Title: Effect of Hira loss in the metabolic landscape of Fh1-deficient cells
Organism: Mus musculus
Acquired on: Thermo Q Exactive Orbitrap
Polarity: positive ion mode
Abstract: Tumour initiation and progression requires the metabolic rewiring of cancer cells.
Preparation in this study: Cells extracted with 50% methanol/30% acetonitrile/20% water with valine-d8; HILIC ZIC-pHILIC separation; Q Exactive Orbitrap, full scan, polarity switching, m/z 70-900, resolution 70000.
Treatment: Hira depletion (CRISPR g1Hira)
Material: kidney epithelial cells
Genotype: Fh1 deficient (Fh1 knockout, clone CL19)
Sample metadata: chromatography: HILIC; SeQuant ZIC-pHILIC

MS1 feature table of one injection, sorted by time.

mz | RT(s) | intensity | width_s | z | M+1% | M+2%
130.045 | 629 | 3.6e5 | 7 | - | - | -
189.087 | 629 | 3.1e5 | 9 | - | - | -
279.159 | 631 | 6.9e5 | 65 | - | - | -
391.193 | 631 | 5.8e5 | 8 | - | - | -
212.060 | 631 | 5.5e5 | 32 | - | - | -
383.204 | 631 | 3.4e5 | 50 | - | - | -
144.085 | 631 | 3.3e5 | 15 | - | - | -
176.092 | 631 | 3.2e5 | 10 | - | - | -
175.071 | 632 | 6.8e5 | 7 | - | - | -
212.131 | 632 | 6.0e5 | 17 | - | - | -
164.092 | 632 | 3.6e5 | 8 | - | - | -
162.022 | 632 | 3.3e5 | 12 | - | - | -
309.129 | 632 | 3.2e5 | 12 | - | - | -
391.181 | 632 | 3.0e5 | 8 | - | - | -
194.117 | 633 | 2.0e6 | 452 | - | - | -
212.114 | 633 | 7.1e5 | 20 | - | - | -
128.070 | 633 | 6.8e5 | 30 | - | - | -
276.166 | 633 | 5.5e5 | 9 | - | - | -
332.999 | 633 | 5.2e5 | 42 | - | - | -
212.127 | 633 | 5.1e5 | 24 | - | - | -
637.156 | 633 | 4.5e5 | 16 | - | - | -
146.081 | 633 | 3.7e5 | 15 | - | - | -
280.121 | 633 | 3.5e5 | 37 | - | - | -
199.144 | 633 | 2.9e5 | 9 | - | - | -
120.081 | 633 | 2.6e5 | 14 | - | - | -
146.980 | 634 | 1.6e6 | 61 | - | - | -
116.070 | 634 | 4.7e5 | 16 | - | - | -
332.005 | 634 | 4.1e5 | 17 | - | - | -
114.066 | 634 | 4.1e5 | 40 | - | - | -
109.076 | 634 | 3.6e5 | 23 | - | - | -
110.060 | 634 | 2.7e5 | 13 | - | - | -
163.053 | 634 | 2.5e5 | 12 | - | - | -
224.185 | 634 | 2.3e5 | 10 | - | - | -
180.159 | 634 | 2.3e5 | 27 | - | - | -
432.279 | 634 | 2.3e5 | 17 | - | - | -
387.190 | 635 | 1.3e6 | 9 | 1 | 24 | -
328.011 | 635 | 1.3e6 | 65 | - | - | -
276.195 | 635 | 6.7e5 | 25 | - | - | -
76.021 | 635 | 4.4e5 | 28 | - | - | -
231.123 | 635 | 4.1e5 | 8 | - | - | -
